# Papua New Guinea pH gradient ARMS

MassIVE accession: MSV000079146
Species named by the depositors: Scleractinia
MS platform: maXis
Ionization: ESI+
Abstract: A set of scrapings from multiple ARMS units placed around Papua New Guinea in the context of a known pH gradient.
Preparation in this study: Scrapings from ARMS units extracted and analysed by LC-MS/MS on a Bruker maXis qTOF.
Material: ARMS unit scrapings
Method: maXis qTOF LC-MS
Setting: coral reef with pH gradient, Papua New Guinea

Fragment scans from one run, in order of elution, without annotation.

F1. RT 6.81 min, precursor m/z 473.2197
++++ [> 70 %]: m/z 431.2037 / 473.2144
+++ [30–70 %]: m/z 325.1751
++ [10–30 %]: m/z 297.1800 / 369.2019 / 385.1945 / 413.1929 / 432.2083
+ [≤ 10 %]: m/z 301.1301 / 325.1192 / 326.1786 / 327.1904 / 328.1939 / 353.1731 / 370.2339 / 386.2094 / 389.1974 / 414.1974

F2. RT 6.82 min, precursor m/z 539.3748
++++ [> 70 %]: m/z 479.3482
+++ [30–70 %]: m/z 435.1792 / 480.3503
++ [10–30 %]: m/z 187.1205 / 191.1008 / 200.9471 / 311.1692 / 329.2445 / 330.2404 / 395.2843 / 407.1783 / 413.1872 / 461.3397 / 462.3448 / 481.3399 / 495.1938 / 537.3126
+ [≤ 10 %]: m/z 292.9052

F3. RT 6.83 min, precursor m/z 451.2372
++++ [> 70 %]: m/z 267.1717
+++ [30–70 %]: m/z 107.0872 / 121.1000 / 145.1011 / 175.1473 / 177.1642 / 283.1657 / 285.1824 / 295.1667
++ [10–30 %]: m/z 149.0951 / 195.1143 / 197.0949 / 199.1452 / 213.0902 / 227.1078 / 229.1240 / 240.1796 / 313.1789

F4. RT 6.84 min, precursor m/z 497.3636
++++ [> 70 %]: m/z 497.3588
+++ [30–70 %]: m/z 495.3458
++ [10–30 %]: m/z 327.2270 / 345.2362 / 411.2867 / 412.2911 / 435.1646
+ [≤ 10 %]: m/z 107.0487 / 148.0905 / 158.9635 / 184.8891 / 190.0939 / 203.0618 / 242.0739 / 312.2637 / 330.2535 / 347.2090 / 355.2205

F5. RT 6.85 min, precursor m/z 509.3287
++++ [> 70 %]: m/z 507.3309
+++ [30–70 %]: m/z 206.0819 / 286.1827 / 443.2610
++ [10–30 %]: m/z 137.1290 / 173.0848 / 184.0641 / 216.9819 / 245.1492 / 249.1509 / 306.9562 / 347.3031 / 367.3260 / 368.3265 / 385.1602 / 417.1588 / 428.2720 / 489.2993

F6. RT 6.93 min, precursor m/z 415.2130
++++ [> 70 %]: m/z 115.0396
++ [10–30 %]: m/z 109.0333 / 109.0665 / 115.0619 / 135.0815 / 146.1042 / 185.1222 / 187.1151 / 203.1404 / 207.1093 / 231.0735 / 241.1540 / 280.2983 / 333.2032 / 355.1880 / 383.1868 / 387.2456 / 389.3084

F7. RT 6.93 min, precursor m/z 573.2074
++++ [> 70 %]: m/z 571.2052 / 573.2019
++ [10–30 %]: m/z 204.1896 / 299.2406 / 315.1314 / 526.0516
+ [≤ 10 %]: m/z 250.0600 / 261.1449 / 264.7303 / 269.1427 / 304.9134 / 359.2663 / 369.2521 / 370.8731 / 385.4539 / 437.3443 / 526.2479 / 530.1770

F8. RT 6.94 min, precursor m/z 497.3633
++++ [> 70 %]: m/z 497.3609
+++ [30–70 %]: m/z 495.3415
++ [10–30 %]: m/z 172.0289 / 191.1006 / 327.2287 / 328.2274 / 330.2517 / 345.2394 / 346.2363 / 367.0392 / 411.2860 / 430.2314
+ [≤ 10 %]: m/z 118.0397 / 145.1004 / 147.1236 / 158.9613 / 428.8290 / 477.3687

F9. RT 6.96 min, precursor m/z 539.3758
++++ [> 70 %]: m/z 539.3708
+++ [30–70 %]: m/z 329.2458 / 479.3465
++ [10–30 %]: m/z 191.1032 / 311.2318 / 371.2577 / 480.3575
+ [≤ 10 %]: m/z 111.0501 / 113.0556 / 123.0763 / 175.1020 / 200.9554 / 220.9317 / 226.9957 / 233.1114 / 234.1760 / 330.9158 / 365.2479

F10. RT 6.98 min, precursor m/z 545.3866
++++ [> 70 %]: m/z 545.3800
++ [10–30 %]: m/z 256.9199 / 282.1439 / 313.2418 / 337.0437 / 445.2920 / 543.3777
+ [≤ 10 %]: m/z 160.9623 / 215.1422 / 220.9330 / 226.9443 / 227.9498 / 280.1183 / 283.1979 / 424.2581 / 438.2561 / 489.0932 / 543.8278

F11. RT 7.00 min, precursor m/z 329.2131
++++ [> 70 %]: m/z 119.0837
+++ [30–70 %]: m/z 95.0861 / 109.0994 / 111.0426 / 121.0989 / 122.1084 / 133.0993 / 139.0376 / 161.0932
++ [10–30 %]: m/z 93.0748 / 109.0662 / 115.9748 / 117.0726 / 125.0599 / 137.0941 / 153.0536 / 156.0834 / 165.0834

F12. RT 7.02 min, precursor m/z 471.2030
++++ [> 70 %]: m/z 411.1791
+++ [30–70 %]: m/z 255.1329 / 283.1298 / 301.1461 / 471.2028
++ [10–30 %]: m/z 165.1280 / 173.0551 / 209.1328 / 213.0450 / 219.0613 / 227.1387 / 229.1226 / 257.1514 / 303.1528 / 341.1327 / 385.1621 / 386.1765 / 412.1808

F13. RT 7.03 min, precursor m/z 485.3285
++++ [> 70 %]: m/z 485.3214
++ [10–30 %]: m/z 131.0795 / 137.1289 / 138.1344 / 145.1000 / 150.0293 / 155.1103 / 175.1537 / 203.0275 / 233.1928 / 245.2300 / 251.1729 / 300.9084 / 311.0983 / 314.1491 / 325.1077 / 467.3026 / 468.3184

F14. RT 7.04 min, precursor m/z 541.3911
++++ [> 70 %]: m/z 541.3878
+++ [30–70 %]: m/z 251.1234 / 479.3472 / 481.3582
++ [10–30 %]: m/z 252.1275 / 329.2371 / 389.2692 / 480.3505
+ [≤ 10 %]: m/z 191.1011 / 311.2318 / 330.2312 / 341.1298 / 357.1553 / 385.2270 / 390.2778 / 395.3026 / 403.8689 / 539.3698

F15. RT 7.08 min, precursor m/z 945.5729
++++ [> 70 %]: m/z 495.3431
+++ [30–70 %]: m/z 496.3466
++ [10–30 %]: m/z 226.9511 / 268.0856 / 301.2543 / 424.9017 / 455.3558 / 467.1226 / 470.1989 / 471.2179 / 472.1861 / 494.3136 / 494.3888 / 497.3625 / 536.2518
+ [≤ 10 %]: m/z 379.9095 / 437.3439 / 487.1801

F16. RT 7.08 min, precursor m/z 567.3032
++++ [> 70 %]: m/z 567.2952
++ [10–30 %]: m/z 158.9625 / 210.9243 / 231.1398 / 262.9230 / 272.9366 / 288.9098 / 334.9167 / 339.2466 / 377.2338 / 456.8307 / 463.2893 / 496.3526 / 509.1581 / 522.2692 / 523.4114 / 531.3731 / 563.0981

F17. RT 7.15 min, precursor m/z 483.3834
++++ [> 70 %]: m/z 483.3827
++ [10–30 %]: m/z 121.1036 / 172.1306 / 249.0852 / 266.8912 / 278.8606 / 281.2286 / 289.1502 / 295.8453 / 309.2623 / 313.1946 / 381.1909 / 386.2160 / 407.2397 / 441.3401 / 445.1912 / 466.3489 / 481.3539

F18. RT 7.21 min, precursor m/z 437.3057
++++ [> 70 %]: m/z 437.3017
++ [10–30 %]: m/z 128.9513 / 137.0990 / 150.9966 / 167.1359 / 200.9463 / 203.1444 / 211.1385 / 213.1298 / 221.1563 / 298.2877 / 313.2088 / 322.9268 / 327.0780 / 334.2326 / 340.1860 / 365.3235 / 371.1667

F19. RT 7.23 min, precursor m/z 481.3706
++++ [> 70 %]: m/z 481.3657
+++ [30–70 %]: m/z 329.2398
++ [10–30 %]: m/z 189.0860 / 191.1000 / 208.0930 / 211.0952 / 216.8740 / 254.1143 / 276.9267 / 303.1091 / 314.2596 / 319.1508 / 332.1585 / 343.2288 / 363.1815 / 371.1708 / 440.3130 / 463.3597

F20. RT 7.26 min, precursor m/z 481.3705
++++ [> 70 %]: m/z 481.3651
+++ [30–70 %]: m/z 329.2468
++ [10–30 %]: m/z 129.9882 / 143.0696 / 157.0822 / 191.0971 / 192.1050 / 244.9435 / 262.9268 / 265.1898 / 278.8835 / 295.1880 / 313.2717 / 318.2617 / 330.2511 / 346.2543 / 441.3336 / 478.3510

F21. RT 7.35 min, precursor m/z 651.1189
++++ [> 70 %]: m/z 649.1171 / 651.1174
+++ [30–70 %]: m/z 226.9505
++ [10–30 %]: m/z 151.0997 / 168.9345 / 279.0874 / 289.1409 / 310.9372 / 318.1707 / 335.2567 / 346.2002 / 385.1718 / 388.3242 / 549.3569 / 566.3965 / 606.1465 / 648.3687 / 649.4464

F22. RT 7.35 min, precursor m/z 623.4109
++++ [> 70 %]: m/z 623.4091
++ [10–30 %]: m/z 130.9663 / 137.0923 / 188.1187 / 200.9574 / 200.9920 / 226.9521 / 283.1819 / 288.9253 / 334.0443 / 346.8856 / 419.1628 / 469.2630 / 488.5832 / 497.1468 / 513.3403 / 549.3511 / 606.2543

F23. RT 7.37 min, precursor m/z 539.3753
++++ [> 70 %]: m/z 477.3368 / 539.3738
+++ [30–70 %]: m/z 200.9503 / 259.1676 / 327.2313 / 479.3529
++ [10–30 %]: m/z 153.1270 / 179.1386 / 243.1768 / 256.2223 / 334.1859 / 404.4821 / 459.3266 / 478.3433 / 481.3722 / 509.3481 / 537.3203 / 537.3615

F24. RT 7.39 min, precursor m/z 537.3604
++++ [> 70 %]: m/z 477.3334
+++ [30–70 %]: m/z 478.3389
++ [10–30 %]: m/z 327.2261 / 479.3520 / 480.3530 / 481.3635
+ [≤ 10 %]: m/z 184.0733 / 226.9477 / 259.1635 / 259.1692 / 262.9237 / 274.1519 / 301.9220 / 335.2527 / 343.1958 / 387.2604 / 521.3611 / 537.3578

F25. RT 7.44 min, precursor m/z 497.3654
++++ [> 70 %]: m/z 497.3625
+++ [30–70 %]: m/z 345.2398
++ [10–30 %]: m/z 346.2444 / 355.2591
+ [≤ 10 %]: m/z 122.0671 / 165.0856 / 180.1139 / 275.8250 / 276.1671 / 317.2054 / 344.6794 / 345.0711 / 347.2524 / 356.2620 / 371.2169 / 479.3529 / 481.3746 / 495.3446

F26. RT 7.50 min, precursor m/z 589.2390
++++ [> 70 %]: m/z 507.3080
+++ [30–70 %]: m/z 508.3140
++ [10–30 %]: m/z 347.1813
+ [≤ 10 %]: m/z 107.0886 / 134.0909 / 222.1667 / 263.2008 / 317.2086 / 348.1885 / 353.2708 / 368.1285 / 399.2151 / 438.2625 / 439.2469 / 463.3239 / 496.0854 / 507.4618 / 509.3169

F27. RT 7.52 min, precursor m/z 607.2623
++++ [> 70 %]: m/z 607.2567
++ [10–30 %]: m/z 200.9510 / 547.2357 / 579.2537 / 580.2720
+ [≤ 10 %]: m/z 226.9515 / 288.1832 / 317.1909 / 342.1747 / 361.2305 / 385.1530 / 443.8653 / 473.1903 / 519.2239 / 525.2849 / 526.2660 / 581.3077 / 605.4200

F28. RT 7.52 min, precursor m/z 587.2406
++++ [> 70 %]: m/z 507.3069
+++ [30–70 %]: m/z 508.3138
++ [10–30 %]: m/z 135.1115 / 139.1080 / 144.0881 / 175.0728 / 218.8449 / 226.9563 / 301.9354 / 305.9150 / 323.1951 / 326.9448 / 437.2527 / 439.2460 / 509.3221 / 563.3348 / 583.8969 / 584.3875

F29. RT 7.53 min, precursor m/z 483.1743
++++ [> 70 %]: m/z 191.1012 / 481.3666
+++ [30–70 %]: m/z 329.2379 / 347.1918
++ [10–30 %]: m/z 192.1048 / 311.2921 / 314.2946 / 345.1706 / 348.2018 / 397.3081 / 398.3209 / 399.2986 / 404.7976 / 414.2257 / 439.3192 / 463.3627 / 464.3606 / 480.3780

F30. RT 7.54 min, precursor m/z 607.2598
++++ [> 70 %]: m/z 607.2556
++ [10–30 %]: m/z 200.9485 / 317.3217 / 322.2294 / 472.1773 / 547.2404
+ [≤ 10 %]: m/z 133.9802 / 273.9139 / 332.9200 / 336.9082 / 340.2553 / 434.2070 / 459.2157 / 490.9254 / 519.2501 / 524.2493 / 538.3599 / 571.3834
